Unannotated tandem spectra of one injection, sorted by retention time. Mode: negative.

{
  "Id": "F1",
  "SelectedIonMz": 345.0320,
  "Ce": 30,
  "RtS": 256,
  "msms": [[201.0251, 100], [59.0122, 86], [203.0244, 46], [203.0361, 27]]
}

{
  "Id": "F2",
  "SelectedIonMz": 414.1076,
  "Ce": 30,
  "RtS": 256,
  "msms": [[272.0956, 100], [130.0863, 23], [130.0654, 20], [212.0817, 18], [201.0136, 11], [201.0224, 9], [59.0142, 6]]
}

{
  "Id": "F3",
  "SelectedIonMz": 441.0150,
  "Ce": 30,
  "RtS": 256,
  "msms": [[217.0025, 100], [201.0244, 33], [359.0095, 32], [359.1489, 16], [59.0130, 15], [211.1019, 12], [130.0855, 7]]
}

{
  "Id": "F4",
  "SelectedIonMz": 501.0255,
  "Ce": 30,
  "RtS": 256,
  "msms": [[217.0032, 100], [359.1431, 84], [359.0143, 37], [343.1713, 36], [201.0226, 31], [288.0807, 14]]
}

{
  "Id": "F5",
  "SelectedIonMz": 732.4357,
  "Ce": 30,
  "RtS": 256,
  "msms": [[732.4417, 100], [130.0815, 3]]
}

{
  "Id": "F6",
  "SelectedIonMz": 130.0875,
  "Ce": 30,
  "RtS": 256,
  "msms": [[130.0850, 100], [66.0349, 71]]
}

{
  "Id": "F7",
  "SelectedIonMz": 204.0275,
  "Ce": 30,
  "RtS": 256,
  "msms": [[59.0146, 100], [60.0184, 37], [61.9901, 19], [56.9653, 18]]
}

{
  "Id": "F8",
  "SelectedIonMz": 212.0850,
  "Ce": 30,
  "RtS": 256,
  "msms": [[130.0867, 100], [61.9890, 12], [59.0129, 10]]
}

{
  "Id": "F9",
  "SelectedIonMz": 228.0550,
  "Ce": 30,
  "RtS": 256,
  "msms": [[130.0862, 100], [59.0165, 11]]
}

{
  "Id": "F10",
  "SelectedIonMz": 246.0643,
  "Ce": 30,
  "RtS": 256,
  "msms": [[98.9791, 100], [130.0889, 76], [122.0620, 46], [138.0538, 44], [164.0756, 43], [59.0159, 26], [100.0444, 25], [61.9879, 13], [226.0429, 13], [94.0277, 8], [73.0308, 7]]
}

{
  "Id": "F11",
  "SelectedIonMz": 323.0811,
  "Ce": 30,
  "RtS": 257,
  "msms": [[94.0298, 100], [112.0426, 34], [296.0786, 33], [296.0646, 30], [59.0148, 23], [113.0197, 9]]
}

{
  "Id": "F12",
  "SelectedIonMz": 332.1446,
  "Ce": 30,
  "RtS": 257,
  "msms": [[130.0902, 100], [153.0294, 61]]
}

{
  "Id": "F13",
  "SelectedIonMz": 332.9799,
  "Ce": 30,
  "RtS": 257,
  "msms": [[217.0052, 100], [241.0034, 48], [96.9598, 39], [59.0140, 35], [174.9922, 23], [272.9512, 22], [174.9984, 17], [156.9885, 16], [131.0896, 15], [212.9413, 13], [132.9811, 5]]
}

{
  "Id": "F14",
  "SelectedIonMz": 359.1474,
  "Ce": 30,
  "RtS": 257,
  "msms": [[217.0020, 100], [59.0137, 27], [201.0218, 14], [173.0116, 13], [156.9854, 7], [130.0854, 6], [157.0370, 6]]
}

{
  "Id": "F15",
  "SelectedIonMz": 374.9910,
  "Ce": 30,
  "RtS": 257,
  "msms": [[217.0042, 100], [173.0123, 24], [59.0149, 15], [338.9838, 7]]
}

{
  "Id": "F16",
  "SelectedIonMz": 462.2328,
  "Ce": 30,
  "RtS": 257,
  "msms": [[388.2021, 100], [169.0879, 84], [218.1039, 54], [358.8895, 44], [330.9477, 34], [151.0772, 17], [113.0592, 15]]
}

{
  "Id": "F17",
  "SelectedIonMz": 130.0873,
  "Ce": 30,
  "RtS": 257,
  "msms": [[130.0890, 100], [45.0007, 98], [66.0357, 36]]
}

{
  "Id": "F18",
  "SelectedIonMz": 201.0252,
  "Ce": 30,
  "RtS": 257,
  "msms": [[59.0142, 100]]
}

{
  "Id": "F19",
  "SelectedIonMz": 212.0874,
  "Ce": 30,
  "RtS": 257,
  "msms": [[130.0874, 100], [59.0155, 15]]
}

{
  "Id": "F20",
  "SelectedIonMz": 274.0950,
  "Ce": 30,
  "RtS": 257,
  "msms": [[130.0880, 100], [131.0937, 25], [211.0565, 19], [61.9868, 7]]
}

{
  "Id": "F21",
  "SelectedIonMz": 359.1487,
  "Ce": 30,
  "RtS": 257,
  "msms": [[217.0046, 100], [59.0140, 42], [201.0273, 24], [173.0129, 22], [130.0888, 16]]
}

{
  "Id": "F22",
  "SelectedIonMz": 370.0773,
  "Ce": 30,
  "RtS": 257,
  "msms": [[288.0738, 100], [130.0867, 67], [217.0074, 66]]
}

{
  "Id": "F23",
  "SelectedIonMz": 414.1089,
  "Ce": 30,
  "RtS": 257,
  "msms": [[272.0998, 100], [59.0148, 15]]
}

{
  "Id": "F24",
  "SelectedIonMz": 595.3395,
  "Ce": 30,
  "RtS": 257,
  "msms": [[130.0906, 100], [412.2595, 36]]
}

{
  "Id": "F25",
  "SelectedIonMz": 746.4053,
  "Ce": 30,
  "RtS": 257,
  "msms": [[746.4084, 100]]
}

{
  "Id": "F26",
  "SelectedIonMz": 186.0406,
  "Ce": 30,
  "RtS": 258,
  "msms": [[80.0489, 100]]
}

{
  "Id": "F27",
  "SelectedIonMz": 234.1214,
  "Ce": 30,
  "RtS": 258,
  "msms": [[234.1634, 100]]
}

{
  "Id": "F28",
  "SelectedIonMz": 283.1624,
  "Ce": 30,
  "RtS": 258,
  "msms": [[61.9887, 100], [59.0144, 5]]
}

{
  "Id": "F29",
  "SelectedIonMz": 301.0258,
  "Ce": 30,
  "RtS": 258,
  "msms": [[159.0137, 100], [201.0228, 61], [59.0147, 48], [283.1506, 36], [175.0000, 26]]
}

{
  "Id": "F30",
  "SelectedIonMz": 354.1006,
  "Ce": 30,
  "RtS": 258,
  "msms": [[130.0897, 100], [212.0734, 96], [59.0148, 34], [61.9875, 26]]
}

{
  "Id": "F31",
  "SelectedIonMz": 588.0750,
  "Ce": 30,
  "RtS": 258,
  "msms": [[374.9969, 100], [446.0631, 82]]
}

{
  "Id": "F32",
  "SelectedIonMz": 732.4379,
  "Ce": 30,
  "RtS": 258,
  "msms": [[732.4467, 100], [732.4182, 18]]
}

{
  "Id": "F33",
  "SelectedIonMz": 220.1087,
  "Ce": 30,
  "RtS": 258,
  "msms": [[59.0154, 100], [71.0506, 26]]
}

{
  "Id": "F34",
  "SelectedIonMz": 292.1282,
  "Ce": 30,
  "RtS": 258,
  "msms": [[130.0885, 100], [184.0338, 59], [91.0579, 42], [127.0467, 16]]
}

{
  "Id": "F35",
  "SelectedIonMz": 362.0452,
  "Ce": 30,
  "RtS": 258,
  "msms": [[240.9787, 100], [298.1207, 37], [226.0386, 32], [61.9898, 25]]
}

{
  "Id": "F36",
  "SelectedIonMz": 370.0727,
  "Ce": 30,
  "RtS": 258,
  "msms": [[288.0764, 100], [130.0884, 60], [272.1055, 51], [216.9975, 46], [149.0512, 15], [294.0544, 11]]
}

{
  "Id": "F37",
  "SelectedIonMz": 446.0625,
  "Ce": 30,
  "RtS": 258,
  "msms": [[288.0754, 100], [217.0078, 11], [216.9923, 9], [130.0841, 5]]
}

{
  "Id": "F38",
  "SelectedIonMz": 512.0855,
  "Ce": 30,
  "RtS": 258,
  "msms": [[288.0728, 100]]
}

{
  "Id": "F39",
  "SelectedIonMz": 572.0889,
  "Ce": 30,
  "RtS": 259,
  "msms": [[288.0871, 100], [485.2714, 74], [152.9995, 52], [288.0609, 29], [217.0037, 12]]
}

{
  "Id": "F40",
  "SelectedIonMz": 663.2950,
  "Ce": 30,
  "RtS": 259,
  "msms": [[663.3098, 100]]
}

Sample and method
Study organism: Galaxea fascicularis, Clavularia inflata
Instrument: ABI Sciex 6600 TripleTOF
Study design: Two symbiotic corals, the stony coral Galaxea fascicularis and the soft coral Clavularia inflata, were exposed to acute heat stress (33 °C for 72 h) or kept at 27 °C. Whole holobiont metabolomes were compared to identify lineage-specific thermal responses.
Method: HILIC, negative mode
Treatment: heat stress (33 °C)
Time: 72 h
Material: whole coral holobiont
Sample: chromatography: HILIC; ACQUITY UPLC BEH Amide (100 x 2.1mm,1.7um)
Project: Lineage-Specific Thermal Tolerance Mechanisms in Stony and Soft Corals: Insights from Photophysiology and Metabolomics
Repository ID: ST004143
